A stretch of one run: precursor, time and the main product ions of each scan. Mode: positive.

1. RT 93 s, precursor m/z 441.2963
dominant, above 25% of base peak: [116.0699,169.1334,197.1277,227.1026,230.1133,244.1293,326.1712]
intermediate, 5-25%: [147.0759,158.9632,170.1361,173.1287,183.1480,228.1060,236.0321,245.1178,251.1380,287.0447,305.0532,315.1559,327.0379,327.1764,441.2968]

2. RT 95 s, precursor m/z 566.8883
dominant, above 25% of base peak: [158.9644,175.0340,204.0607,226.9522]
intermediate, 5-25%: [132.0968,164.9216,227.9562,229.1150,272.0524,273.0788,287.0438,294.9401,303.0994,305.0540,305.1208,340.0344,341.2196,362.9222,435.1944,471.2181,524.1714,565.2582]

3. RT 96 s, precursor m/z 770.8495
dominant, above 25% of base peak: [130.8525,158.9643,175.0349,204.0607,226.9509,250.1147,264.1318,283.1076,298.1167,311.0090,362.9268,423.1851,424.0939,467.2101,488.2070,602.2501]
intermediate, 5-25%: [249.0584,250.1526,283.0745,298.1690,475.2119,511.1494]

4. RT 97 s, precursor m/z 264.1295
dominant, above 25% of base peak: [107.0481,136.0752]
intermediate, 5-25%: [95.0594,96.0429,98.0595,103.0533,108.0510,110.0699,111.0544,113.0701,120.0794,129.1014,130.0493,130.0645,132.1016,139.0495,154.0741,155.0803,167.0815,195.0770,261.1241,264.1322]

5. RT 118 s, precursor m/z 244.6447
dominant, above 25% of base peak: [103.0529,120.0798,197.1282]
intermediate, 5-25%: [98.0586,110.0693,113.1079,121.0838,129.0654,129.1028,130.0647,130.0853,141.1017,147.1124,169.1326,217.1310]
minor, below 5%: [97.0627,101.1060,114.0919,125.0697,154.0732,198.1301,225.1227]

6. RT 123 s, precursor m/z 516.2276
dominant, above 25% of base peak: [261.1234,302.1348]
intermediate, 5-25%: [127.0847,136.0747,155.0812,187.1079,205.0815,259.1118,303.1376]
minor, below 5%: [102.0534,107.0488,110.0709,120.0783,129.1006,132.1003,148.0595,215.1032,215.1390,225.1246,233.1297,244.1301,283.1049]

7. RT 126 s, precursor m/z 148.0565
dominant, above 25% of base peak: [103.0524,115.0526,117.0567,131.0492,143.0727,144.0793]
intermediate, 5-25%: [104.0544,105.0421,107.0343,107.0663,110.0321,114.0444,116.0565,117.0696,118.0626,121.0103,122.0834,128.0546,133.0745,134.0058,135.0313,145.0779]

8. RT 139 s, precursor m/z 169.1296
dominant, above 25% of base peak: [103.0519,108.0663,120.0793,121.0751]
intermediate, 5-25%: [96.9937,98.0938,100.0400,104.0572,104.9956,107.0585,111.9857,115.0509,122.0813,123.0861,124.0514,124.1109,125.0695,128.0504,129.9954,130.0661,149.0707,167.0836]

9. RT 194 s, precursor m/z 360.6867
dominant, above 25% of base peak: [110.0702,116.0695,129.1014,360.6873]
intermediate, 5-25%: [117.0730,156.0769,166.0615,226.1186,235.1193,251.1501,253.1284,289.1590,303.1561,305.1715,355.1610]
minor, below 5%: [102.0530,176.1179,181.0964,211.1089,244.1282,312.1596,351.2528]

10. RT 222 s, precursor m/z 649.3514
dominant, above 25% of base peak: [640.8385,641.3401,649.3516]
intermediate, 5-25%: [227.1384,298.1760,314.1711,459.2441,618.8436,619.3459,632.3256,641.8411,642.3428,647.3230]
minor, below 5%: [133.0602,199.1436,339.2013,525.2794,527.7744,574.8113,610.3320,619.8463,632.8289]

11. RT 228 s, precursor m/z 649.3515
dominant, above 25% of base peak: [640.8386,641.3396,649.3507]
intermediate, 5-25%: [227.1389,298.1761,314.1711,618.8431,619.3449,641.8409,642.3422]
minor, below 5%: [133.0597,199.1443,315.1742,339.2021,459.2446,527.7740,574.8113,610.3326,632.3254,632.8289,634.3536,647.3215]

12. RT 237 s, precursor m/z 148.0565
dominant, above 25% of base peak: [103.0534]
intermediate, 5-25%: [100.1100,105.0416,108.0794,110.0193,115.0557,117.0547,124.0664,131.0477,135.0258,144.0438]
minor, below 5%: [100.9407,102.0432,104.0517,105.0694,105.9969,106.0536,116.9075,120.0423,121.0732,144.0806,145.0744]

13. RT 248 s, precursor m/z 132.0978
dominant, above 25% of base peak: [105.0334,106.0638,107.0483]
intermediate, 5-25%: [102.0505,103.0522,104.0491,108.0154,115.0542,116.0505,116.9065,119.0345,128.0746]

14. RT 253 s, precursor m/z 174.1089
dominant, above 25% of base peak: [132.1010]
intermediate, 5-25%: [95.0244,104.0509,107.0481,110.0577,115.0559,116.0570,117.0717,123.0528,128.1075,129.0699,131.0796,132.0419,133.0640,133.1047,134.0632,154.0648,155.0606,157.0870,158.1051,159.0907,165.1443]

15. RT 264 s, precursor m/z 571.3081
dominant, above 25% of base peak: [183.1488,211.1438,286.1762]
intermediate, 5-25%: [110.0705,116.0699,120.0795,129.1015,159.0760,187.0714,189.1226,212.1478,213.0868,213.1233,215.1398,217.1323,230.1129,244.1294,245.1289,287.1789,328.1876,372.2397,454.2644]

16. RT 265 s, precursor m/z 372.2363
dominant, above 25% of base peak: [279.1975,372.2373]
intermediate, 5-25%: [159.0914,188.0703,279.6988]
minor, below 5%: [112.0862,115.0856,126.1012,130.0645,170.1179,205.0967,211.1455,230.1649,255.1344,256.1977,259.1291,280.1998,284.2078,301.2336,342.7132,355.2119,363.7241]

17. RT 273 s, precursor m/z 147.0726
dominant, above 25% of base peak: [103.0529]
intermediate, 5-25%: [95.0579,104.0544,107.0469,110.0348,112.9539,115.0562,117.0318,117.0429,117.0588,118.0639,127.0534,128.0499,129.0445,131.0464,134.9181,135.9234,143.0697,143.0823,144.0800]
minor, below 5%: [113.0308,128.9589]

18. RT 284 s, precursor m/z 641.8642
dominant, above 25% of base peak: [413.2393,633.3525,633.8534,639.2789,641.8644]
intermediate, 5-25%: [211.1431,217.1183,227.1390,228.1365,229.1537,298.1760,314.1712,315.1735,316.1799,379.2459,379.7462,414.2426,553.3337,554.3395,611.3564,634.3557,640.2831]

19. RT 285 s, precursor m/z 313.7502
dominant, above 25% of base peak: [114.0902,142.0855,188.1756,213.1597]
intermediate, 5-25%: [115.0934,143.0886,150.1289,171.1490,185.1648,196.1327,220.1678,227.1752,301.2598,313.7516]
minor, below 5%: [100.0743,186.1681,189.1789,214.1630]

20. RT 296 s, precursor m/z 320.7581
dominant, above 25% of base peak: [114.0902,142.0854,202.1911,213.1598,320.7596]
intermediate, 5-25%: [103.1216,115.0936,143.0895,185.1650,196.1327,220.1683,227.1762,315.2752]
minor, below 5%: [100.0740,116.0689,120.0797,150.1289,203.1944,214.1635,241.1555,245.1281,316.2800]

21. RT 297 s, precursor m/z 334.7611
dominant, above 25% of base peak: [114.0901,142.0856,185.1648,213.1606,326.2446]
intermediate, 5-25%: [115.0933,143.0889,214.1638,230.1975,327.2482,334.7628]
minor, below 5%: [100.0743,131.1281,186.1681,188.1758,196.1332,227.1754,240.1817]

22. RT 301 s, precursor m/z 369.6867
dominant, above 25% of base peak: [120.0797,155.0810,183.1490,213.0867,230.1133]
intermediate, 5-25%: [116.0703,127.0858,133.0598,186.1076,188.1430,214.0913,217.1339,231.1176,240.1701,245.1286,252.1345,284.1393,302.1512,334.7636,337.2227,338.2248,365.2186]

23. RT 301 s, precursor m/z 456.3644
dominant, above 25% of base peak: [169.1334,197.1285,263.1389,360.1917]
intermediate, 5-25%: [98.0585,116.0691,120.0796,126.0535,170.1357,195.1130,201.1227,229.1545,264.1424,361.1953]
minor, below 5%: [110.0702,129.1018,132.1011,136.0735,183.1488,198.1305,213.1236,225.1597]

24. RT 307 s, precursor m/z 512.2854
dominant, above 25% of base peak: [215.1389]
intermediate, 5-25%: [116.0692,120.0792,129.1018,138.1271,147.1117,159.1128,183.1491,187.1086,207.1131,211.1438,216.1418,217.1358,229.1545,251.1393,279.1329,328.2236,431.2623,493.2632]
minor, below 5%: [155.0820,189.1401,280.1653]

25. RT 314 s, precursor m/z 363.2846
dominant, above 25% of base peak: [114.0902,142.0856,185.1645,188.1756,213.1598,326.2438,363.2856]
intermediate, 5-25%: [115.0936,116.0694,120.0796,143.0888,171.1496,220.1677,227.1745,316.1656,327.2473]
minor, below 5%: [100.0739,196.1319,214.1622,229.1548,287.2448,312.2279]

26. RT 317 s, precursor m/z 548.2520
dominant, above 25% of base peak: [229.1544,326.2072]
intermediate, 5-25%: [200.1391,228.1340]
minor, below 5%: [126.0543,195.1124,247.1108,325.1867]

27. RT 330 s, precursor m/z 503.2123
dominant, above 25% of base peak: [184.0757,229.0971]
intermediate, 5-25%: [130.0644,183.0918,185.0791,188.0701,230.1001]
minor, below 5%: [156.0803,159.0919,199.1077,257.0921,283.1443,328.1655,356.1597,503.2124]

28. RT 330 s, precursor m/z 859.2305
dominant, above 25% of base peak: [136.0610,348.0703]
intermediate, 5-25%: [349.0738,540.0341]
minor, below 5%: [137.0638,183.1495,211.1432,316.1864,350.0753,410.0269,647.2275,859.2289]

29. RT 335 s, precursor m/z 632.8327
dominant, above 25% of base peak: [229.1539,244.1290,360.1918]
intermediate, 5-25%: [147.0765,155.0800,184.0753,245.1304,263.1395,326.2077,337.2230,358.1395,361.1955,365.2181,530.2957,609.3392,629.3652]
minor, below 5%: [116.0700,227.1025,413.2007,531.2986,610.3378,630.3620]

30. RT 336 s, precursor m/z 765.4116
dominant, above 25% of base peak: [229.1544,555.3134,556.3165]
intermediate, 5-25%: [147.0754,155.0810,183.1496,248.1246,308.1609,308.1968,409.2440,458.2603,530.2974,557.3184]
minor, below 5%: [126.0545,195.1129,211.1433,230.1571,280.2020,391.2331,410.2479,440.2469,537.3030]

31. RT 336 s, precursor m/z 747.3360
dominant, above 25% of base peak: [120.0785,229.1542,244.1653,326.2055,360.1915,530.2954,747.3353]
intermediate, 5-25%: [116.0695,129.1006,155.0801,155.1172,203.1207,217.1342,230.1587,231.1149,245.1304,263.1393,293.1139,357.1111,361.1959,369.1123,440.2498]

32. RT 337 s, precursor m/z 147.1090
dominant, above 25% of base peak: [103.0532,105.0422]
intermediate, 5-25%: [95.0471,96.9970,102.0557,102.9481,104.0603,105.0699,116.0487,117.0555,117.0710,121.0269,128.0505,131.0502,143.0726,145.0621]
minor, below 5%: [102.0448,108.0810,115.0507,118.0645,128.0184,142.0658]

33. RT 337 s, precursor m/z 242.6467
dominant, above 25% of base peak: [105.0685,120.0790,154.0724]
intermediate, 5-25%: [98.0593,98.0969,103.0523,105.0438,110.0673,119.0826,122.0842,125.0704,127.0541,127.0843,128.0755,130.0618,141.0494,144.0786,153.0692,163.1203,187.0884,198.0921,223.0890]

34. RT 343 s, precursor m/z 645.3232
dominant, above 25% of base peak: [229.1545,389.1825]
intermediate, 5-25%: [115.0855,155.0818,217.1335,224.1032,230.1577,245.1278,252.0981,270.1077,417.1778,473.2748,645.3231]
minor, below 5%: [120.0801,127.0483,183.1489,218.1365,242.1145,360.1918,371.1705,390.1847,418.1802]

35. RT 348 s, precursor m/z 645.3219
dominant, above 25% of base peak: [229.1540]
intermediate, 5-25%: [115.0843,127.0851,183.1494,217.1349,224.1024,230.1575,242.1120,245.1299,252.0957,270.1087,389.1827,417.1758,425.1900,645.3238]
minor, below 5%: [116.0707,130.0857,148.0598,155.0801,326.2086,371.1709,390.1809]

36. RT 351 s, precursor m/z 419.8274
dominant, above 25% of base peak: [232.1330,250.1438,407.1812]
intermediate, 5-25%: [159.0442,215.1064,233.1170,274.0705,326.2436,390.1549,408.1648]
minor, below 5%: [133.0634,148.0601,149.0226,149.0590,158.0446,175.0714,176.0565,176.0693,208.0970,213.1600,348.1439,372.1443]

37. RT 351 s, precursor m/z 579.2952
dominant, above 25% of base peak: [229.1549,326.2074]
intermediate, 5-25%: [116.0695,212.1028,226.1541,230.1134,230.1569,254.1494,327.2102,440.2494,570.7820,571.2834,577.2956,579.2952]
minor, below 5%: [120.0806,141.1018,183.1487,263.1392,309.1454,435.2917,435.7966,491.2366]

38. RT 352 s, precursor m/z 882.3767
dominant, above 25% of base peak: [425.1918,426.1953]
intermediate, 5-25%: [229.1537,250.1434,407.1824,427.1977]
minor, below 5%: [232.1322,244.1280,251.1461,326.2090,360.1934,390.1549,408.1791]

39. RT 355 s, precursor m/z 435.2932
dominant, above 25% of base peak: [116.0694,143.1172,171.1127,229.1547,413.2775,413.7787,435.2945]
intermediate, 5-25%: [120.0790,134.0260,147.1114,169.1330,185.1656,213.1600,270.1829,275.1724,279.1704,320.2383,320.7395,326.2080,326.2442,388.2552,414.2774]

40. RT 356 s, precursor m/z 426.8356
dominant, above 25% of base peak: [232.1333,250.1437,263.1387,297.1871,298.1765,360.1916,397.2443,425.1913]
intermediate, 5-25%: [169.1335,171.1128,197.1288,199.1076,215.1068,251.1472,264.1426,296.1966,297.6882,326.2437,369.2490,395.2651,398.2476,407.1812]

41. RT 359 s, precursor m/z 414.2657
dominant, above 25% of base peak: [116.0693,120.0805,129.0682,130.0641,149.0222,157.0644,188.0694,232.1317,233.1367,251.1476,321.2290,414.2665]
intermediate, 5-25%: [117.0750,122.0595,159.0444,215.1066,216.1099,217.1163,234.1373,250.1426,392.1891,410.1982]

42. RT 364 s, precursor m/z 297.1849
dominant, above 25% of base peak: [120.0799,121.0632,121.0813,150.0913,200.1658]
intermediate, 5-25%: [98.0605,123.0911,142.0838,154.1570,157.0646,166.0853,191.0959,194.1183,216.0736,225.0830,226.1118,253.1131,255.0633,262.1242,268.1193,282.8647,289.1476]

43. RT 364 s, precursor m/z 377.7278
dominant, above 25% of base peak: [116.0691,120.0796,169.1324,170.0601,197.1286,229.1542,263.1381,282.1935,296.1975]
intermediate, 5-25%: [112.0854,176.1284,183.0582,183.1488,184.1391,190.1263,198.1326,217.1340,225.1710,230.1590,265.1670,312.1863,360.1923]

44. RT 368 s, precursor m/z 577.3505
dominant, above 25% of base peak: [116.0687,229.1549]
intermediate, 5-25%: [120.0811,130.0493,136.0754,147.1107,155.0820,159.0906,166.0856,171.0742,183.1485,186.0859,198.0874,211.1434,217.1311,230.1570,244.1303,263.1393,312.2288,326.2100,388.2549,574.3002]

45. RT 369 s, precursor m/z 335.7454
dominant, above 25% of base peak: [129.1015,130.0855,147.1121,171.1491,185.1647,199.1439,213.1597,260.1971]
intermediate, 5-25%: [172.1526,186.1681,214.1632,242.1858,261.1999,312.2283]
minor, below 5%: [116.0694,130.0644,148.1163,200.1472,259.1446,326.2452,335.7498]

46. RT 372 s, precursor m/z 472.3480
dominant, above 25% of base peak: [131.0481]
intermediate, 5-25%: [103.0527,110.0689,116.0693,120.0797,129.1011,132.0509,142.0858,185.1646,213.1584,229.1545,245.1282,249.0432,263.1386,321.0671,326.2445,327.2463,357.0941,456.2475]
minor, below 5%: [147.1127,170.0612,184.0750]

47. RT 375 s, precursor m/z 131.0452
dominant, above 25% of base peak: [103.0530,105.0440]
intermediate, 5-25%: [95.0481,102.0450,104.0568]
minor, below 5%: [106.0466,131.0470]

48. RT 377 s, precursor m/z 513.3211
dominant, above 25% of base peak: [102.0522,114.0533,116.0697,120.0802,130.0851,228.0980,229.1544,258.1438,327.1687]
intermediate, 5-25%: [113.0704,126.0527,141.0644,185.1644,195.1122,211.1443,217.1218,227.1190,257.1609,268.0800,269.1849,426.2337,453.1439]

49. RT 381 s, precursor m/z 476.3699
dominant, above 25% of base peak: [116.0697,142.0856,213.1601,326.2442,439.3269]
intermediate, 5-25%: [110.0705,114.0898,129.1009,130.0853,149.0217,185.1644,188.1761,196.1333,229.1542,256.1274,303.1706,327.2472,355.1971,379.2476,382.7843,383.2845,453.2504]

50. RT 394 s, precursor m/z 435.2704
dominant, above 25% of base peak: [413.2759,413.7783]
intermediate, 5-25%: [104.0533,110.0706,116.0691,117.0727,120.0783,131.0479,147.1131,149.0230,221.1310,229.1534,271.1247,300.1263,320.2369,320.7363,326.2074,327.2072,404.7635,414.2791,431.2510,433.2051]

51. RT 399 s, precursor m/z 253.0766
dominant, above 25% of base peak: [120.0798]
intermediate, 5-25%: [103.0528,107.0508,115.0534,120.0434,121.0828,131.0491,133.0628,135.0442,135.9589,147.0407,162.0550,166.0872,172.0804,187.1095,190.0907,199.0499,227.0801,229.0965,241.0606,242.0708,250.1442]

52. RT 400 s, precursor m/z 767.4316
dominant, above 25% of base peak: [116.0690,183.1487,211.1463,229.1554,233.1638,244.1299,245.1271,261.1580,262.1649,263.1422,326.2079,360.1931,374.2446,375.2470,440.2524,449.1932]
intermediate, 5-25%: [98.0583,147.1139,157.0984,250.1407,707.3875,764.4332]

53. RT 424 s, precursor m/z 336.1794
dominant, above 25% of base peak: [155.0421,322.1629]
intermediate, 5-25%: [127.0175,138.0152,169.0284,189.0175,225.1451,250.1773,293.1526]
minor, below 5%: [97.0624,97.9906,109.0358,109.9892,110.0209,137.0307,156.0479,171.0076,180.0277,187.0383,303.0618,321.1772,323.1689]

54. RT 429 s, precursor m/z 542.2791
dominant, above 25% of base peak: [116.0700,136.0741,437.2116,528.2805]
intermediate, 5-25%: [155.0813,183.1494,187.1091,213.0877,229.1548,284.1622,312.1576,326.2084,337.2249,365.2157,420.2212,437.7122,468.7438,475.2183,485.7372,486.2396,528.7821,542.2798]

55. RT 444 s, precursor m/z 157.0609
dominant, above 25% of base peak: [128.0613]
intermediate, 5-25%: [102.0449,115.0527,127.0519,129.0676,130.0713,155.0602]
minor, below 5%: [103.0524,105.0432,116.9749,117.0693,126.0445,143.0721,157.0647]

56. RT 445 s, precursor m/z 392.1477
dominant, above 25% of base peak: [123.0068,159.0439,215.1066,232.1330,233.1173,250.1444]
intermediate, 5-25%: [131.0487,136.9745,140.0323,145.0664,149.0234,149.0621,177.0544,180.1027,197.0953,208.0976,216.1107,233.1355,279.1002,373.1446,374.1422,392.1493]

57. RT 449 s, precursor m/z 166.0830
dominant, above 25% of base peak: [103.0527,120.0795]
intermediate, 5-25%: [107.0595,107.9805,114.0316,115.0519,116.0060,116.9085,120.9935,121.0737,123.0044,124.0366,126.0929,128.0602,134.9199,134.9541,135.0142,139.0022,147.9580,148.0102,149.9452,166.0851]

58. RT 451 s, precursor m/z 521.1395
dominant, above 25% of base peak: [283.1202,324.1594]
intermediate, 5-25%: [116.0699,131.0492,220.0965,229.1544,233.1036,264.1011,268.0990,282.1101,284.1231,306.1491,325.1615,326.2073,356.1294,400.1211]
minor, below 5%: [278.1529,322.1395,326.1667,354.1165,357.1353,369.1511]

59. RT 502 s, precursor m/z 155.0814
dominant, above 25% of base peak: [115.0532,127.0536,128.0618,129.0692,152.0607,153.0697,155.0847]
intermediate, 5-25%: [100.0748,103.0500,104.0218,105.0462,108.0010,110.0185,112.0747,126.9657,139.0542,153.1082]
minor, below 5%: [101.0097,113.1056,126.0450,130.0715,134.9775]

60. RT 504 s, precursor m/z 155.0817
dominant, above 25% of base peak: [115.0523,127.0529,128.0616,129.0686,152.0620,153.0685,155.0851]
intermediate, 5-25%: [95.0474,100.9419,105.0003,106.9983,110.0776,116.0575,116.9756,123.0144,126.0440,129.0426,130.0495,141.0655,147.0686,151.0531,153.1371]

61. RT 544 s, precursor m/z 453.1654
dominant, above 25% of base peak: [120.0840,133.1010,158.9654,196.1781,265.1346,453.1703]
intermediate, 5-25%: [113.0332,116.0335,129.0981,134.1031,144.0736,156.0809,179.9614,203.0271,208.0256,211.9802,283.2257,288.0426,308.0887,375.1771,416.0669,451.2733]

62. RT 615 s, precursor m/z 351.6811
dominant, above 25% of base peak: [312.6746,321.6802,330.6853]
intermediate, 5-25%: [136.9718,179.0826,187.0787,196.0850,205.0928,227.1184,247.1256,257.1220,275.1312,282.1435,284.1382,290.1637,291.1470,303.6685,312.7063,313.1796,322.1815,330.7148,331.1860]

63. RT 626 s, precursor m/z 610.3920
dominant, above 25% of base peak: [610.3926]
intermediate, 5-25%: [608.3765]
minor, below 5%: [167.0336,307.1981,308.1981,325.2024,326.2100,327.2009,343.2163,354.2231,433.6595,469.3172,474.2737,496.3252,556.5173,582.3990]

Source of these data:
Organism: Photorhabdus or Xenorhabdus
MS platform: impact
Preparation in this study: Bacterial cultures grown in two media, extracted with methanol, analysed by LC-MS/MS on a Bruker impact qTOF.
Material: bacterial culture extract
Method: Bruker impact qTOF LC-MS/MS
Extract: methanol
Study: PhotoXeno Thai screen
Accession: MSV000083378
